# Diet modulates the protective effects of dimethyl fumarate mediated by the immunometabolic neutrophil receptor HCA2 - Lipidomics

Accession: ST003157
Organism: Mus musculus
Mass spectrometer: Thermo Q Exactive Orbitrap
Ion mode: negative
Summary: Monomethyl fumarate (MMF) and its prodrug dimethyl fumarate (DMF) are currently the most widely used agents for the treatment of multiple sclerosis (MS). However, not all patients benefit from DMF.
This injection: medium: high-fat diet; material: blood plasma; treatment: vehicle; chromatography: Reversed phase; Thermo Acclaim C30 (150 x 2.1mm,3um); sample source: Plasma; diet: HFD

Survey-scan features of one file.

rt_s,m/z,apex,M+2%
958,1461.554,5.2e4,54
958,1229.640,5.1e4,-
958,1081.667,5.1e4,-
958,840.615,5.0e4,-
958,1217.640,4.3e4,-
958,481.464,4.2e4,-
958,1451.544,3.9e4,-
961,1321.590,5.4e5,25
961,652.590,2.7e5,-
961,606.584,2.2e5,-
961,1131.643,2.1e5,16
961,903.638,1.9e5,42
961,1063.656,1.9e5,-
961,1243.574,1.6e5,56
961,1335.606,1.5e5,22
961,862.669,1.5e5,-
961,1918.302,1.5e5,63
961,1471.582,1.4e5,-
961,1714.340,1.3e5,81
961,1986.289,1.2e5,66
961,1066.628,1.2e5,-
961,998.643,1.2e5,-
961,928.684,1.1e5,-
961,868.691,1.1e5,-
961,1202.604,1.0e5,-
961,776.562,9.3e4,-
961,2054.273,9.1e4,63
961,930.655,8.5e4,-
961,1338.578,7.9e4,-
961,1247.583,7.1e4,-
961,784.670,6.8e4,-
961,1111.608,6.4e4,-
961,1662.535,6.1e4,-
961,796.627,6.0e4,-
961,1043.624,5.8e4,-
961,1297.626,4.6e4,-
961,1542.540,4.0e4,-
963,1253.602,6.4e5,23
963,1389.577,4.0e5,28
963,1457.565,2.8e5,28
963,835.650,2.5e5,33
963,1525.553,2.2e5,34
963,1039.613,2.1e5,47
963,1107.600,2.1e5,44
963,866.631,2.0e5,-
963,971.624,2.0e5,50
963,1175.587,1.9e5,53
963,1199.632,1.9e5,19
963,896.678,1.7e5,-
963,995.668,1.6e5,-
963,728.562,1.5e5,-
963,1782.326,1.5e5,66
963,1646.355,1.4e5,61
963,1311.561,1.3e5,60
963,1850.312,1.3e5,75
963,1134.616,1.2e5,27
963,744.558,1.1e5,-
963,1447.535,1.0e5,49
963,1539.568,9.5e4,-
963,1270.590,8.9e4,-
963,1515.523,8.7e4,50
963,845.764,8.2e4,-
963,2122.264,7.5e4,71
963,889.707,6.6e4,-
963,1179.598,6.4e4,-
963,2190.245,6.2e4,80
963,694.637,6.0e4,-
963,1583.507,5.9e4,54
963,642.562,5.7e4,-
963,1093.666,5.5e4,-
963,1161.653,5.2e4,-
963,2258.228,5.0e4,-
963,1315.568,4.9e4,-
963,1365.614,4.0e4,-
965,1267.619,1.6e5,-
965,1593.540,1.3e5,36
965,1379.549,1.1e5,58
965,920.677,8.7e4,-
965,832.607,7.9e4,-
965,1607.557,7.5e4,-
965,1406.565,7.1e4,-
965,1474.551,6.3e4,-
965,1675.544,5.6e4,-
965,1729.516,5.6e4,-
965,948.705,5.4e4,-
965,1393.562,5.4e4,-
965,1383.554,5.0e4,-
965,936.674,4.8e4,-
965,429.152,4.7e4,-
965,861.699,4.4e4,-
966,1661.529,9.0e4,-
966,541.464,6.6e4,-
966,1325.578,5.7e4,-
968,668.623,8.1e4,-
971,876.614,4.2e5,14
971,1012.590,1.7e5,17
971,1148.565,1.1e5,-
972,832.648,6.8e5,55
972,944.602,2.3e5,17
972,886.703,1.7e5,27
972,1080.576,1.2e5,21
972,730.578,9.1e4,-
972,1216.552,8.4e4,-
972,1036.589,7.3e4,-
972,1284.539,6.2e4,-
972,956.653,5.3e4,-
972,1352.524,4.4e4,-
972,699.504,4.3e4,-
975,859.662,4.9e5,17
975,832.623,2.7e5,-
975,978.652,2.0e5,23
975,900.613,1.6e5,-
975,856.693,1.3e5,-
975,1090.854,8.4e4,28
975,770.609,8.0e4,-
975,1104.575,6.9e4,-
975,1046.640,6.8e4,-
975,960.566,5.8e4,-
975,565.128,5.2e4,-
975,926.617,4.6e4,-
975,958.577,4.5e4,-
975,1172.564,4.3e4,-
976,828.698,7.3e5,14
976,942.691,2.5e5,18
976,678.607,2.5e5,11
976,864.675,2.1e5,43
976,632.601,1.8e5,16
976,693.550,1.5e5,-
976,891.694,1.1e5,-
976,924.677,1.1e5,-
976,968.601,8.9e4,-
976,824.582,8.4e4,-
976,668.579,8.0e4,-
976,1010.679,7.5e4,-
976,695.598,7.0e4,-
976,384.936,5.2e4,-
976,895.667,5.1e4,-
976,996.825,5.0e4,-
978,756.595,3.4e5,-
978,714.847,9.8e4,-
978,892.570,4.5e4,-
978,592.887,4.4e4,-
978,698.875,3.8e4,-
979,520.912,3.7e5,-
979,782.835,6.7e4,-
979,728.862,4.1e4,-
981,588.900,4.3e5,-
981,510.883,7.9e4,-
981,605.890,5.8e4,-
981,1510.942,4.1e4,-
983,922.696,3.2e5,-
983,784.627,1.4e5,-
983,990.683,6.2e4,-
983,1058.671,4.1e4,-
984,820.649,1.2e5,-
984,778.581,6.4e4,-
984,996.750,4.8e4,-
984,521.915,3.8e4,-
986,874.600,2.0e5,-
986,942.588,1.2e5,-
986,578.871,1.2e5,-
986,1010.575,9.9e4,-
986,1078.563,7.3e4,-
986,728.645,6.4e4,-
986,1146.550,6.0e4,-
986,1214.538,4.4e4,-
986,633.115,3.7e4,-
988,732.595,2.1e5,-
988,1018.747,1.3e5,58
988,682.639,1.1e5,-
988,972.740,7.2e4,-
988,800.584,5.9e4,-
988,1086.734,5.3e4,42
988,537.902,5.0e4,-
988,660.875,4.6e4,-
988,678.643,4.0e4,-
988,924.706,3.7e4,-
989,834.642,4.5e5,17
989,724.876,2.5e5,-
989,902.630,1.1e5,20
989,1163.755,8.5e4,22
989,970.618,7.0e4,-
989,1038.604,5.1e4,-
989,589.903,4.9e4,-
989,1106.591,4.3e4,-
989,630.888,4.2e4,-
989,684.920,4.1e4,-
991,684.594,6.6e5,12
991,656.888,3.0e5,-
991,810.519,2.1e5,37
991,736.649,2.0e5,14
991,792.864,1.8e5,-
991,885.710,1.8e5,-
991,808.522,1.7e5,-
991,738.891,1.3e5,-
991,791.540,1.3e5,-
991,774.529,1.1e5,-
991,860.852,1.1e5,-
991,940.801,1.0e5,-
991,774.561,9.6e4,73
991,706.638,9.2e4,-
991,781.511,8.2e4,-
991,928.840,8.1e4,-
991,1098.550,7.4e4,-
991,1166.538,5.9e4,-
991,942.855,5.8e4,-
991,466.940,5.4e4,-
991,541.464,4.7e4,-
991,953.698,4.6e4,-
991,728.540,4.6e4,-
991,850.822,4.5e4,-
991,769.649,4.1e4,-
991,837.079,3.9e4,-
993,826.681,4.0e5,-
993,872.685,3.7e5,-
993,826.598,2.4e5,-
993,900.671,1.5e5,17
993,894.586,1.4e5,-
993,962.574,1.0e5,-
993,940.671,1.0e5,-
993,806.879,9.3e4,-
993,1030.562,9.1e4,-
993,729.547,8.7e4,-
993,874.867,6.4e4,-
993,864.657,4.3e4,-
993,918.810,4.1e4,-
993,580.868,4.1e4,-
993,632.927,3.9e4,-
993,968.660,3.8e4,-
993,1234.525,3.8e4,-
995,646.859,1.0e5,-
995,848.702,7.0e4,-
995,673.878,4.4e4,-
995,1168.628,4.2e4,-
997,896.678,4.9e5,-
997,964.665,8.3e4,-
997,1032.654,6.6e4,-
997,832.607,4.3e4,-
999,688.603,3.8e5,38
999,715.623,1.9e5,-
999,658.395,7.5e4,-
1002,876.612,2.5e5,-
1002,782.609,2.3e5,-
1002,734.592,2.2e5,-
1002,782.505,1.6e5,92
1002,680.619,1.4e5,-
1002,944.597,1.2e5,-
1002,748.543,1.2e5,-
1002,914.689,1.1e5,-
1002,1556.554,7.0e4,-
1002,1213.767,4.7e4,-
1002,1031.734,4.7e4,-
1004,1878.342,6.4e5,58
1004,1403.590,6.3e5,22
1004,710.631,6.2e5,-
1004,873.710,5.7e5,-
1004,1946.329,5.2e5,85
1004,941.697,5.1e5,17
1004,2014.316,5.0e5,70
1004,1471.578,4.7e5,27
1004,917.651,4.5e5,45
1004,985.639,4.4e5,42
1004,1053.626,4.1e5,42
1004,1077.671,3.7e5,14
1004,1121.612,3.7e5,47
1004,1145.659,3.5e5,-
1004,1213.646,3.5e5,-
1004,1009.682,3.4e5,-
1004,914.782,3.3e5,-
1004,1281.632,3.1e5,-
1004,2150.291,2.9e5,69
1004,876.681,2.8e5,-
1004,1349.620,2.6e5,-
1004,1257.587,2.6e5,47
1004,1080.642,2.5e5,-
1004,1148.627,2.1e5,-
1004,1485.595,1.9e5,-
1004,1216.617,1.8e5,-
1004,1284.601,1.8e5,-
1004,903.721,1.7e5,-
1004,2626.027,1.6e5,-
1004,862.657,1.6e5,-
1004,1326.578,1.5e5,-
1004,1393.563,1.5e5,-
1004,1010.827,1.4e5,-
1004,1936.302,1.4e5,-
1004,1125.625,1.4e5,-
1004,2096.313,1.4e5,-
1004,2829.995,1.4e5,-
1004,2286.264,1.4e5,78
1004,1057.635,1.2e5,-
1004,2004.281,1.2e5,73
1004,1193.611,1.2e5,-
1004,1008.740,1.1e5,-
1004,2354.242,1.1e5,64
1004,1420.580,1.1e5,-
1004,2142.264,1.1e5,-
1004,2028.335,1.1e5,-
1004,2210.254,9.4e4,-
1004,1465.558,9.3e4,-
1004,1397.569,9.3e4,-
1004,867.658,9.3e4,-
1004,1541.572,9.2e4,-
1004,1012.587,9.1e4,-
1004,2099.303,8.8e4,-
1004,1488.569,8.5e4,-
1004,2760.998,8.4e4,-
1004,1868.316,8.2e4,-
1004,1329.584,8.2e4,-
1004,2165.297,8.1e4,-
1004,1732.338,7.7e4,-
1004,1079.628,7.4e4,-
1004,1261.595,7.2e4,-
1004,1379.817,6.4e4,-
1004,1243.843,5.9e4,-
1004,1175.856,4.8e4,-
1007,2082.301,4.1e5,69
1007,850.667,3.1e5,36
1007,1012.657,2.6e5,-
1007,2218.277,2.2e5,74
1007,1417.608,2.1e5,-
1007,944.669,2.0e5,-
1007,859.762,1.8e5,-
1007,1005.621,1.7e5,-
1007,708.652,1.5e5,-
1007,989.649,1.3e5,-
1007,1141.597,1.3e5,-
1007,1209.584,1.2e5,-
1007,1352.592,1.1e5,-
1007,2073.271,1.0e5,-
1007,800.615,8.7e4,-
1007,2140.250,7.4e4,-
1007,1892.358,7.2e4,-
1007,1961.347,6.9e4,-
1007,1073.607,6.5e4,-
1007,1271.604,5.7e4,-
1007,948.708,5.7e4,-
1007,972.709,5.5e4,-
1007,956.659,4.3e4,-
1010,1189.600,2.6e5,51
1010,682.637,2.4e5,-
1010,888.671,2.1e5,22
1010,1189.766,2.0e5,30
1010,779.580,1.4e5,-
1010,1553.585,1.2e5,43
1010,1529.535,1.0e5,-
1010,1107.681,8.4e4,-
1010,1175.668,8.2e4,-
1010,1339.589,7.3e4,-
1010,1379.627,5.1e4,-
1012,1539.567,3.3e5,-
1012,1325.575,2.0e5,-
1012,996.743,1.9e5,-
1012,778.578,1.7e5,-
1012,771.640,1.2e5,-
1012,728.642,1.1e5,-
1012,1597.524,7.6e4,-
1012,1531.538,6.6e4,-
1012,1689.558,6.4e4,-
1012,1475.567,4.8e4,-
1014,992.665,5.8e5,17
1014,900.716,4.9e5,14
1014,1104.867,2.7e5,31
1014,1607.556,2.0e5,28
1014,1808.356,1.8e5,-
1014,1671.380,1.7e5,53
1014,1060.651,1.6e5,-
1014,1875.336,1.5e5,-
1014,1461.549,1.4e5,-
1014,1739.368,1.3e5,-
1014,970.669,1.2e5,-
1014,974.588,1.2e5,46
1014,1675.543,1.2e5,-
1014,938.630,1.2e5,86
1014,914.649,9.4e4,-
1014,1943.324,9.3e4,-
1014,2011.316,9.3e4,-
1014,1743.530,6.9e4,-
1014,832.621,6.6e4,-
1014,1196.629,6.5e4,-
1014,2079.304,6.5e4,-
1014,1034.756,6.5e4,-
1014,888.715,5.2e4,-
1014,1434.594,4.1e4,-
1016,784.624,5.8e5,13
1016,870.705,2.5e5,-
1016,852.613,1.2e5,-
1016,972.589,1.1e5,-
1016,1128.638,1.1e5,-
1016,1621.569,9.9e4,-
1016,933.716,7.5e4,-
1016,878.672,5.7e4,-
1016,982.635,5.4e4,-
1016,1543.553,5.1e4,-
1016,857.779,5.0e4,-
1016,1264.613,4.8e4,-
1016,509.496,4.1e4,-
1016,827.567,3.9e4,-
1018,984.744,1.4e5,-
1018,1171.785,9.8e4,-
